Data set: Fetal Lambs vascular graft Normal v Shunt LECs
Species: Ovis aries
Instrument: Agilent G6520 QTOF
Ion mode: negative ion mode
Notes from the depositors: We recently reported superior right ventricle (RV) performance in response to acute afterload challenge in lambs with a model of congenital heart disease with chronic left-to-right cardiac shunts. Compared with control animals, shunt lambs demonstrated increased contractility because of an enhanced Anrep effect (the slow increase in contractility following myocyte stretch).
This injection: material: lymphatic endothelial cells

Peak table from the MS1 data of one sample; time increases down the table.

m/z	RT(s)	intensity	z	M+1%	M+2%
218.928	2043	9.4e2	-	-	-
222.027	2043	8.3e2	-	-	-
691.980	2044	9.8e2	-	-	-
196.878	2045	1.1e3	-	-	-
414.831	2045	9.5e2	-	-	-
177.041	2046	1.1e3	-	-	-
136.872	2046	1.0e3	-	-	-
220.924	2046	8.8e2	-	-	-
138.019	2046	8.7e2	-	-	-
434.874	2046	8.7e2	-	-	-
256.897	2047	1.1e3	-	-	-
323.006	2047	8.1e2	-	-	-
249.975	2048	9.6e2	-	-	-
209.004	2049	9.1e2	-	-	-
438.857	2051	1.2e3	-	-	-
342.959	2051	1.1e3	-	-	-
352.849	2051	1.0e3	-	-	-
396.856	2051	9.8e2	-	-	-
402.981	2051	9.3e2	-	-	-
297.153	2052	8.6e2	-	-	-
220.923	2052	8.6e2	-	-	-
410.855	2053	1.7e3	-	-	-
288.969	2053	8.3e2	-	-	-
807.985	2054	1.1e3	-	-	-
414.829	2054	8.5e2	-	-	-
285.097	2056	1.3e3	-	-	-
406.864	2056	9.9e2	-	-	-
121.033	2057	1.3e3	-	-	-
181.001	2057	9.6e2	-	-	-
352.856	2057	9.6e2	-	-	-
342.963	2058	9.0e2	-	-	-
486.936	2059	9.1e2	-	-	-
194.885	2060	1.6e3	-	-	-
434.876	2060	1.1e3	-	-	-
361.010	2060	9.8e2	-	-	-
249.148	2060	8.5e2	-	-	-
301.214	2060	8.2e2	-	-	-
984.995	2061	1.2e3	-	-	-
278.942	2061	1.1e3	-	-	-
130.992	2061	9.9e2	-	-	-
203.022	2063	1.0e3	-	-	-
202.027	2063	9.6e2	-	-	-
247.060	2064	1.1e3	-	-	-
137.036	2064	1.0e3	-	-	-
440.849	2064	9.6e2	-	-	-
424.837	2065	9.6e2	-	-	-
196.876	2066	1.5e3	-	-	-
136.871	2066	8.9e2	-	-	-
285.101	2067	1.1e3	-	-	-
187.009	2067	9.8e2	-	-	-
484.935	2067	9.0e2	-	-	-
295.226	2068	9.1e2	-	-	-
445.189	2069	1.1e3	-	-	-
208.935	2069	9.3e2	-	-	-
222.026	2069	8.7e2	-	-	-
498.882	2069	8.3e2	-	-	-
208.932	2072	8.7e2	-	-	-
361.010	2072	8.5e2	-	-	-
182.964	2073	1.2e3	-	-	-
202.987	2074	1.5e3	-	-	-
278.945	2074	1.3e3	-	-	-
203.016	2074	1.2e3	-	-	-
181.002	2074	1.0e3	-	-	-
164.998	2074	9.7e2	-	-	-
286.909	2074	9.2e2	-	-	-
194.888	2075	1.4e3	-	-	-
396.858	2075	9.8e2	-	-	-
342.965	2075	8.2e2	-	-	-
174.957	2076	8.5e2	-	-	-
286.972	2076	8.4e2	-	-	-
293.185	2077	1.2e3	-	-	-
158.920	2078	1.0e3	-	-	-
186.964	2078	9.2e2	-	-	-
414.824	2078	8.5e2	-	-	-
984.993	2079	1.0e3	-	-	-
438.855	2080	1.3e3	-	-	-
249.147	2080	8.7e2	-	-	-
243.971	2081	1.0e3	-	-	-
223.022	2083	8.7e2	-	-	-
258.921	2084	1.7e3	-	-	-
172.833	2084	1.0e3	-	-	-
1186.147	2084	8.2e2	-	-	-
445.187	2085	1.1e3	-	-	-
470.894	2085	9.2e2	-	-	-
241.969	2086	9.8e2	-	-	-
1042.033	2087	8.6e2	-	-	-
410.852	2088	1.6e3	-	-	-
177.041	2089	1.2e3	-	-	-
222.024	2089	8.2e2	-	-	-
171.102	2091	1.3e3	-	-	-
121.036	2093	1.3e3	-	-	-
194.888	2094	1.4e3	-	-	-
